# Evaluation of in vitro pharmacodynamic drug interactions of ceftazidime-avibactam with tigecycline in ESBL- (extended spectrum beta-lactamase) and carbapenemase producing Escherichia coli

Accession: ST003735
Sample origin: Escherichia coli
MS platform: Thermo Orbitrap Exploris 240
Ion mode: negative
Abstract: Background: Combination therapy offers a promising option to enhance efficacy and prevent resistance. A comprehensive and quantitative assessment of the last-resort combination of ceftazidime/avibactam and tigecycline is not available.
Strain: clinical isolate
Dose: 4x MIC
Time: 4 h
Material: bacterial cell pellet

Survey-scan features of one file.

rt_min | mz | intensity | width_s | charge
5.20 | 170.8335 | 1.2e6 | 9 | -
5.21 | 61.0181 | 1.9e6 | 4 | -
5.21 | 176.8264 | 8.8e4 | 18 | -
5.22 | 146.9661 | 2.1e6 | 8 | -
5.22 | 136.1014 | 6.3e5 | 10 | -
5.22 | 219.1078 | 5.9e5 | 12 | -
5.22 | 222.0823 | 2.0e5 | 12 | -
5.22 | 290.1813 | 1.2e5 | 8 | -
5.22 | 319.0606 | 1.1e5 | 12 | -
5.23 | 272.9686 | 2.0e5 | 11 | -
5.23 | 316.0789 | 1.4e5 | 7 | 1
5.23 | 265.9514 | 9.5e4 | 9 | -
5.24 | 270.9716 | 2.2e5 | 10 | -
5.24 | 212.0907 | 2.1e5 | 11 | -
5.24 | 343.1661 | 1.7e5 | 9 | -
5.24 | 227.7939 | 1.7e5 | 78 | -
5.24 | 313.1724 | 1.0e5 | 8 | -
5.24 | 274.9662 | 9.3e4 | 10 | -
5.25 | 221.8007 | 1.0e6 | 80 | -
5.25 | 225.7961 | 6.0e5 | 80 | -
5.25 | 235.0817 | 2.1e5 | 12 | -
5.25 | 297.1984 | 1.7e5 | 8 | -
5.25 | 295.0939 | 8.6e4 | 12 | -
5.26 | 141.0171 | 1.5e6 | 4 | -
5.26 | 106.0412 | 6.7e5 | 2 | -
5.26 | 279.1163 | 1.5e5 | 12 | -
5.26 | 321.0575 | 7.7e4 | 10 | -
5.27 | 61.0182 | 2.1e6 | 9 | -
5.27 | 73.0296 | 6.5e5 | 6 | -
5.27 | 137.1087 | 1.1e5 | 5 | -
5.31 | 141.0171 | 1.5e6 | 4 | -
5.31 | 269.2124 | 2.1e5 | 217 | -
5.32 | 132.8680 | 1.9e6 | 9 | -
5.32 | 197.8524 | 1.2e6 | 16 | -
5.32 | 156.9911 | 4.2e5 | 210 | -
5.33 | 295.2644 | 2.8e5 | 130 | -
5.33 | 159.8871 | 1.3e5 | 59 | -
5.33 | 179.0384 | 1.2e5 | 25 | -
5.35 | 61.0182 | 2.0e6 | 3 | -
5.36 | 132.8680 | 2.0e6 | 7 | -
5.36 | 136.8634 | 5.1e5 | 6 | -
5.37 | 178.8157 | 9.5e4 | 95 | -
5.38 | 180.9238 | 5.0e5 | 7 | -
5.38 | 106.0412 | 3.4e5 | 4 | -
5.38 | 65.0146 | 2.4e5 | 57 | -
5.38 | 156.9125 | 8.8e4 | 74 | -
5.39 | 141.0171 | 1.6e6 | 16 | -
5.39 | 156.9911 | 4.4e5 | 7 | -
5.40 | 61.0182 | 2.0e6 | 2 | -
5.40 | 61.9878 | 1.3e5 | 3 | -
5.43 | 170.8335 | 1.8e6 | 10 | -
5.43 | 73.0296 | 5.9e5 | 4 | -
5.43 | 176.8264 | 1.4e5 | 13 | -
5.43 | 226.8703 | 8.9e4 | 9 | -
5.46 | 182.9218 | 2.7e5 | 20 | -
5.46 | 249.8408 | 1.1e5 | 21 | -
5.48 | 136.8634 | 5.2e5 | 6 | -
5.49 | 61.0182 | 2.1e6 | 3 | -
5.49 | 232.7641 | 8.9e4 | 19 | -
5.50 | 247.8432 | 2.2e5 | 53 | -
5.50 | 226.8701 | 8.4e4 | 9 | -
5.52 | 170.8335 | 1.9e6 | 7 | -
5.53 | 274.0934 | 8.6e4 | 8 | -
5.55 | 245.8452 | 2.4e5 | 23 | -
5.56 | 180.9238 | 5.5e5 | 8 | -
5.56 | 60.0194 | 1.0e5 | 4 | -
5.56 | 209.9493 | 7.9e4 | 35 | -
5.57 | 244.9655 | 3.4e5 | 90 | -
5.57 | 106.0412 | 3.3e5 | 3 | -
5.57 | 147.9468 | 1.0e5 | 87 | -
5.59 | 227.1403 | 5.0e5 | 16 | -
5.63 | 61.0182 | 2.1e6 | 5 | -
5.64 | 73.0296 | 5.6e5 | 5 | -
5.64 | 136.8634 | 4.9e5 | 4 | -
5.64 | 176.8263 | 1.1e5 | 4 | -
5.65 | 132.8680 | 1.8e6 | 6 | -
5.65 | 319.0605 | 1.3e5 | 9 | -
5.65 | 297.9905 | 8.7e4 | 12 | -
5.66 | 61.0182 | 2.2e6 | 3 | -
5.66 | 136.1013 | 5.7e5 | 10 | -
5.66 | 219.1078 | 5.3e5 | 11 | 1
5.66 | 136.1077 | 9.1e4 | 11 | -
5.66 | 299.9875 | 7.9e4 | 13 | -
5.67 | 222.0823 | 1.9e5 | 12 | -
5.67 | 279.1163 | 1.7e5 | 9 | 1
5.67 | 343.1661 | 9.2e4 | 9 | -
5.67 | 313.1724 | 8.0e4 | 7 | -
5.68 | 170.8334 | 1.6e6 | 7 | -
5.68 | 235.0817 | 2.5e5 | 10 | -
5.68 | 270.9715 | 2.3e5 | 11 | -
5.68 | 297.1984 | 1.3e5 | 7 | -
5.68 | 295.0939 | 1.0e5 | 11 | -
5.68 | 397.1515 | 7.7e4 | 6 | -
5.69 | 61.0182 | 2.1e6 | 3 | -
5.69 | 272.9686 | 2.8e5 | 12 | 1
5.70 | 212.0906 | 9.8e4 | 11 | -
5.72 | 179.0383 | 1.0e5 | 8 | -
5.73 | 141.0171 | 1.4e6 | 6 | -
5.73 | 60.0173 | 9.3e4 | 3 | -
5.74 | 137.1073 | 1.6e5 | 8 | -
